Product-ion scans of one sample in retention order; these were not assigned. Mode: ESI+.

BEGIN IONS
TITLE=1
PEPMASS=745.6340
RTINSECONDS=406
184.0734 32
603.5314 8
604.5388 100
END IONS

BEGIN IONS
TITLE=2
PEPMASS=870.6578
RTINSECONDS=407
184.0735 16
787.6064 4
811.6071 6
812.6131 90
870.6597 100
END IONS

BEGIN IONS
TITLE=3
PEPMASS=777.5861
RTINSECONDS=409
184.0730 20
361.2742 49
362.2778 48
387.2899 81
388.2932 99
390.2764 48
391.2801 37
416.2921 38
417.2961 40
511.3022 7
592.5581 8
636.5443 100
719.5778 64
759.5553 12
END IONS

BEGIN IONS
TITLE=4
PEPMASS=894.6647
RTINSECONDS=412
184.0722 10
836.6149 100
894.6592 59
END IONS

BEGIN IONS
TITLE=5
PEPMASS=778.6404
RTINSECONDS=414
184.0728 16
364.2614 4
365.2638 4
366.2675 3
387.2886 2
388.2900 4
389.2983 3
413.3049 5
414.3089 12
415.3109 9
593.5584 5
637.5531 61
720.5905 100
END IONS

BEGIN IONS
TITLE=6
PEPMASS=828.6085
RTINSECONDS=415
184.0723 5
315.2692 2
603.5367 2
604.5286 4
604.5500 3
627.5368 2
628.5383 5
629.5365 5
643.5665 6
653.5433 1
687.5884 28
769.5552 5
770.5964 14
828.6132 100
END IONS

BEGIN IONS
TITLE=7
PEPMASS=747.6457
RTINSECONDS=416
86.0974 3
124.9996 7
184.0727 100
185.0753 44
509.3776 2
604.5369 3
605.5389 3
606.5453 13
745.2261 10
END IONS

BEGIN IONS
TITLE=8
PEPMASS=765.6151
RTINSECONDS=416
184.0735 12
361.2766 13
362.2784 16
378.2771 33
379.2801 28
387.2893 70
388.2927 100
404.2930 12
405.2941 13
510.3033 6
579.5411 9
580.5377 85
623.5283 5
624.5438 61
END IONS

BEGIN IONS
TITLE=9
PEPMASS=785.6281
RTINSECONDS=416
184.0730 100
185.0771 11
501.4126 4
591.5801 27
600.4964 8
600.5258 4
627.5369 31
630.5287 6
630.5684 4
642.5552 4
644.5595 11
726.4755 4
726.5085 5
767.6703 5
END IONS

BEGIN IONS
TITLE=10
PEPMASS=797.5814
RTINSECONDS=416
124.9996 2
184.0733 100
185.0761 10
608.5691 13
654.5516 23
655.5552 18
656.5614 100
779.6388 3
795.0749 3
END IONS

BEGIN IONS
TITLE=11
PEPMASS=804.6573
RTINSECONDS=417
184.0733 13
619.5649 2
746.6053 100
804.6536 17
END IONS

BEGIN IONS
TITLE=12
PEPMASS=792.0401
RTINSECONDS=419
184.0729 11
605.5508 12
606.5539 32
607.5583 86
650.5096 3
651.5324 100
733.5230 6
734.5827 33
749.5042 4
END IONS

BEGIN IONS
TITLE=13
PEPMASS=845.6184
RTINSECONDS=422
184.0720 11
660.5887 2
762.5962 93
785.5844 14
786.5437 12
787.5973 6
787.6426 3
788.6094 2
845.6174 100
END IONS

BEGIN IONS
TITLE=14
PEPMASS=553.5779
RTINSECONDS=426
252.2679 11
253.2712 11
264.2679 75
265.2713 77
270.2783 3
271.2817 2
282.2790 15
283.2820 16
505.5170 10
517.5172 30
535.5264 100
END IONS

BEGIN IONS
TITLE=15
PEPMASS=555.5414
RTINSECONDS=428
254.2752 2
264.2668 11
265.2715 24
266.2750 22
267.2775 8
283.2818 5
284.2870 3
519.5207 7
535.5222 8
537.5323 100
538.5420 3
555.5460 24
END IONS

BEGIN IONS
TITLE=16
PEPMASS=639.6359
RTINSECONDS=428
88.1128 30
264.2677 7
311.2846 1
516.5024 5
523.4698 2
524.4749 13
524.4964 1
534.5278 18
534.5588 2
537.5327 2
552.5353 6
552.5524 2
604.5135 8
639.6345 100
END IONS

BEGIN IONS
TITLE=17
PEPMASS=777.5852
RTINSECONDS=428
184.0744 4
294.3161 4
307.3022 4
385.2747 84
386.2784 100
389.3051 6
392.2932 52
393.2963 41
508.2827 5
509.2864 8
635.5386 4
636.5436 53
637.5508 4
759.5566 9
END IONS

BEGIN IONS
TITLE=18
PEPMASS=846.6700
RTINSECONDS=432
184.0728 10
788.6154 100
846.6674 22
END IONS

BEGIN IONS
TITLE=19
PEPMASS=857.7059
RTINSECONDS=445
184.0723 15
310.3091 4
619.6152 28
716.6148 5
797.4973 2
799.6656 100
END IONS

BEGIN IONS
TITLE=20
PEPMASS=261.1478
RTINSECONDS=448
98.9757 100
99.9796 30
140.0005 49
141.0343 10
158.9929 8
159.0326 39
159.9943 10
201.0300 4
201.0653 30
220.0560 8
242.9609 8
END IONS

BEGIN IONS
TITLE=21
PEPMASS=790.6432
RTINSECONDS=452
184.0732 17
185.0759 1
186.0773 1
605.5520 15
732.5544 1
788.1207 1
790.6367 100
END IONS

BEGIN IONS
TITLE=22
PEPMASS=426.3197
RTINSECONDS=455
118.9185 2
136.9287 3
162.9459 18
184.0730 2
222.0169 9
264.2684 12
265.2791 2
307.2040 4
400.2030 1
404.3091 2
411.3063 1
417.3148 19
417.8104 4
426.3187 100
END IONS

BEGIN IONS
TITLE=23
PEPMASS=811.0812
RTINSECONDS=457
146.9818 3
184.0724 41
626.5855 16
627.5870 41
628.5898 33
630.6158 4
649.6323 5
652.5960 6
670.5959 8
750.5738 19
751.5801 64
752.5818 100
776.5914 14
787.6716 42
END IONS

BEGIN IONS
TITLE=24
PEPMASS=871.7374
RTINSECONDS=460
184.0729 13
813.6873 100
871.7402 19
END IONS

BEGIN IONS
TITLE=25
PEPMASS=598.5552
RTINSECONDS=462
299.2569 14
311.2601 4
313.2722 39
325.2717 32
327.2873 6
339.2892 16
563.5012 100
581.5101 7
END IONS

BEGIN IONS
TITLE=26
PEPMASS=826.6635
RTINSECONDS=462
184.0727 10
683.5969 3
684.5948 5
685.6038 38
826.6551 100
END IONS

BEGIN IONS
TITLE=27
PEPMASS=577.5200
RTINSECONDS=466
59.0624 3
83.0925 1
149.0229 2
151.0335 1
281.1476 1
282.1673 3
413.2805 2
475.3582 3
526.8959 3
543.9186 2
545.5146 3
559.4863 1
559.5480 1
577.5158 100
END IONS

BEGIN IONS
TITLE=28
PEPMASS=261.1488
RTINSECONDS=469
54.9875 2
88.0409 9
98.9756 100
99.9820 22
139.9990 27
159.0228 12
160.0309 16
177.0723 16
200.0581 13
201.0280 4
226.1570 19
226.1803 42
END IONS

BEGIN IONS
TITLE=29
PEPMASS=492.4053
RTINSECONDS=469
102.1282 100
149.0267 3
197.1278 2
251.0439 8
307.0995 4
307.1184 6
363.1715 15
410.4309 13
411.0830 2
419.2363 22
475.1818 3
475.3045 26
475.3256 8
492.4032 70
END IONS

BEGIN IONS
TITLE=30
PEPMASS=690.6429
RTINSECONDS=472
59.0619 6
184.0726 5
301.1352 5
301.1485 5
329.2985 2
413.2429 3
413.2675 27
549.4834 4
575.4940 28
575.5162 20
655.5726 13
672.6501 3
673.6351 3
690.6420 100
END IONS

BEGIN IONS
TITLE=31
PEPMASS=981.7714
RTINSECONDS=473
301.1447 2
413.2657 100
591.4940 53
823.6680 3
894.7161 5
921.6213 6
921.6622 3
981.7745 88
END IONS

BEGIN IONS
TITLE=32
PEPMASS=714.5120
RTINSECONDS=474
184.0740 28
237.0775 10
313.2745 9
324.3223 4
441.3072 4
455.3258 10
469.3834 3
537.4874 28
551.5301 6
599.5007 29
599.5277 8
654.5092 5
697.4716 13
714.5113 100
END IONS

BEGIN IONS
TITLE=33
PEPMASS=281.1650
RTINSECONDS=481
121.0274 4
122.0307 4
123.0340 4
149.0226 55
150.0259 81
151.0279 100
205.0851 4
206.0880 8
207.0912 18
281.1636 28
END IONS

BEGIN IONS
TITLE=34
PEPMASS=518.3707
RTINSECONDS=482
159.0650 46
171.0966 3
227.1529 6
265.2451 12
280.2551 3
313.2756 7
381.3000 100
399.2701 6
441.3184 37
483.3677 22
483.3930 5
501.3440 5
518.3723 83
END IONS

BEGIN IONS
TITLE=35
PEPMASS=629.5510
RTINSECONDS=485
262.2524 51
263.2560 39
264.2666 100
265.2700 79
281.2670 8
282.2750 9
283.2841 13
287.2407 16
313.2532 16
387.2886 20
389.3111 12
611.5393 40
611.5935 53
627.6133 7
END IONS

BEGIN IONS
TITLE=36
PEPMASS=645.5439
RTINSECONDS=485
269.2252 5
287.2390 12
341.3065 19
361.2735 11
362.2834 4
388.2828 3
388.2974 3
460.2850 4
572.5397 6
615.3900 2
627.5394 5
627.5579 3
628.5464 3
645.5523 100
END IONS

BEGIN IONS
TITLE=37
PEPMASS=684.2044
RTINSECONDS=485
147.0625 1
207.0312 2
221.0840 5
266.9982 2
281.0496 3
295.1032 1
324.9838 1
341.0156 18
355.0674 10
400.9835 2
429.0899 26
445.1172 1
474.9952 1
684.2039 100
END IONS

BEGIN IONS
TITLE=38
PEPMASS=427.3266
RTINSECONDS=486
82.0634 1
104.1072 2
136.9311 1
162.9459 13
184.0793 3
185.1156 3
222.0204 5
264.2689 15
265.2780 2
383.1660 1
406.3378 3
418.3204 16
418.8239 11
427.3270 100
END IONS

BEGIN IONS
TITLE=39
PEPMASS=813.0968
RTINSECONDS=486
184.0717 92
207.9995 4
341.2961 7
342.3070 8
627.5166 7
627.5394 19
628.5371 100
632.6329 4
632.6613 4
633.6426 15
650.6410 5
650.6581 2
651.6403 18
795.6778 20
END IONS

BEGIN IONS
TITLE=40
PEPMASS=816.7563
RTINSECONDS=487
86.0969 2
124.9992 7
184.0720 100
185.0746 40
798.6929 24
814.0946 11
END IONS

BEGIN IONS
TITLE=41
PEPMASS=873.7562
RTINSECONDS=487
184.0724 15
815.6974 100
873.7493 16
END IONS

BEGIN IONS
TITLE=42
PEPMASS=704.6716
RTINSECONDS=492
59.0619 45
184.0736 100
185.0702 9
185.0840 7
186.0752 8
392.2857 14
589.5104 10
589.5310 17
606.5535 14
628.6057 38
669.6050 6
672.6190 6
702.2870 8
702.3170 8
END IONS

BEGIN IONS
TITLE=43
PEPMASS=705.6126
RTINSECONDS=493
59.0620 11
184.0714 8
264.2750 1
413.2731 2
564.5370 5
590.5277 1
628.5886 3
629.6002 3
647.6184 1
670.5633 2
688.5834 2
688.6307 1
703.3329 2
705.6049 100
END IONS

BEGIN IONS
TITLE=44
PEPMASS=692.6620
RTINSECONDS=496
59.0628 3
301.1410 12
302.1444 8
413.2673 27
414.2686 42
419.3405 2
577.5182 100
657.5734 4
675.4976 5
675.5850 6
692.6550 67
END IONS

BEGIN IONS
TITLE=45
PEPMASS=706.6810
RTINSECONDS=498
59.0623 19
184.0713 100
369.3540 8
429.2404 9
591.5145 20
591.5533 38
629.5171 15
629.5421 26
629.5769 10
671.5966 8
689.4976 9
689.6199 11
689.6705 22
704.3665 7
END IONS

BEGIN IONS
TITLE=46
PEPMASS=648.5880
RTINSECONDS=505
252.2682 9
264.2679 44
282.2791 14
600.6082 7
612.6080 27
630.6174 100
END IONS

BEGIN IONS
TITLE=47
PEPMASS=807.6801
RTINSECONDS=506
59.0632 5
184.0724 2
430.3281 3
431.3407 5
645.5482 2
682.2977 2
687.4267 5
696.3327 2
746.5956 2
747.4518 2
747.5966 36
748.5914 3
790.7003 2
807.6834 100
END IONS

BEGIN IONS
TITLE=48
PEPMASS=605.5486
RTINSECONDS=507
236.2375 3
252.2699 8
253.2726 6
264.2669 100
265.2716 89
267.2700 3
282.2798 16
283.2837 11
340.3593 2
341.3665 2
575.5956 6
587.5950 40
END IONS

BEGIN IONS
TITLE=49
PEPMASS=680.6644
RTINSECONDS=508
59.0629 11
439.2090 2
495.2631 11
551.3260 14
565.5336 4
604.6031 4
607.3896 17
663.4534 65
680.6664 100
END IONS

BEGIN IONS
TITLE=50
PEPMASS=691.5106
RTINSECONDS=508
184.0732 6
301.1402 33
413.2656 100
576.5108 4
691.5121 15
END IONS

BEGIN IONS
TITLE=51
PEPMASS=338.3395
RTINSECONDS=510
59.0625 83
60.0655 17
60.0828 20
83.0886 2
149.0227 7
254.1448 3
255.1395 3
256.2619 3
279.1566 6
280.1631 2
303.3062 7
321.2463 5
321.3141 10
338.3409 100
END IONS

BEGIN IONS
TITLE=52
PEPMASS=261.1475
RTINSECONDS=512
54.9865 15
98.9742 100
99.9788 37
141.0068 31
141.0453 14
159.0005 43
159.0377 24
159.9978 16
160.0362 26
162.0982 12
177.0848 3
201.0709 39
226.1807 18
END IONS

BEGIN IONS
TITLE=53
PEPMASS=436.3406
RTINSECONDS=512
88.1096 3
149.0234 37
167.0337 10
217.0531 5
261.0382 4
261.0508 4
279.1648 4
349.2109 5
376.2527 8
377.1125 7
377.1314 17
391.2836 47
419.3221 8
436.3402 100
END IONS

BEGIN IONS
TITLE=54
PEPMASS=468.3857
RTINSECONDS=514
89.0579 7
133.0853 9
177.1147 9
190.0870 2
283.1720 50
321.2062 2
321.2147 10
323.2168 2
410.2545 1
431.3084 7
433.3299 6
451.2462 2
451.3624 38
468.3861 100
END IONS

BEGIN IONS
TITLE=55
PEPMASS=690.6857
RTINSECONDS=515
59.0628 7
184.0717 1
301.1433 3
369.3353 1
413.2645 10
575.5043 22
576.5203 1
614.6044 1
632.6286 1
655.5779 1
672.6332 1
673.4813 2
673.6428 1
690.6804 100
END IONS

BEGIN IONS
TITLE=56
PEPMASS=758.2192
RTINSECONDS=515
147.0647 2
184.0729 1
207.0298 1
221.0833 3
267.0004 1
281.0506 15
295.1047 1
326.9652 1
341.0169 8
355.0705 5
415.0326 4
429.0895 9
503.1016 13
758.2211 100
END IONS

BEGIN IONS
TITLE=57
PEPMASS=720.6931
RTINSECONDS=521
59.0625 6
88.1130 2
184.0746 5
342.3038 2
446.3649 2
579.5359 20
605.5470 63
644.6477 2
685.6270 2
703.4873 3
703.5265 2
703.6189 12
703.6816 2
720.6979 100
END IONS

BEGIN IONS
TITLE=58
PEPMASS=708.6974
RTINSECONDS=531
59.0631 25
264.2663 2
632.6320 10
650.6445 2
706.4300 1
708.6959 100
END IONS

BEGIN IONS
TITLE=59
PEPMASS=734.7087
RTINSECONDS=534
59.0631 6
184.0718 20
264.2664 2
549.4886 5
609.2626 2
615.6282 4
615.6517 2
632.6353 4
633.6370 41
635.6494 2
658.6529 3
674.6191 1
699.7039 1
734.7131 100
END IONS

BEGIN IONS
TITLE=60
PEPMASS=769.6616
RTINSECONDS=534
119.0262 9
184.0740 3
342.3062 4
580.5425 4
627.5241 4
628.5412 57
654.5571 14
671.5059 5
709.4166 3
709.5897 3
733.6329 3
752.5344 12
752.6642 2
769.6583 100
END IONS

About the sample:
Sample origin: Mus musculus
Sample: genotype: wild type; method: QTOF positive mode; material: macrophages; treatment: BSA (control)
Dataset: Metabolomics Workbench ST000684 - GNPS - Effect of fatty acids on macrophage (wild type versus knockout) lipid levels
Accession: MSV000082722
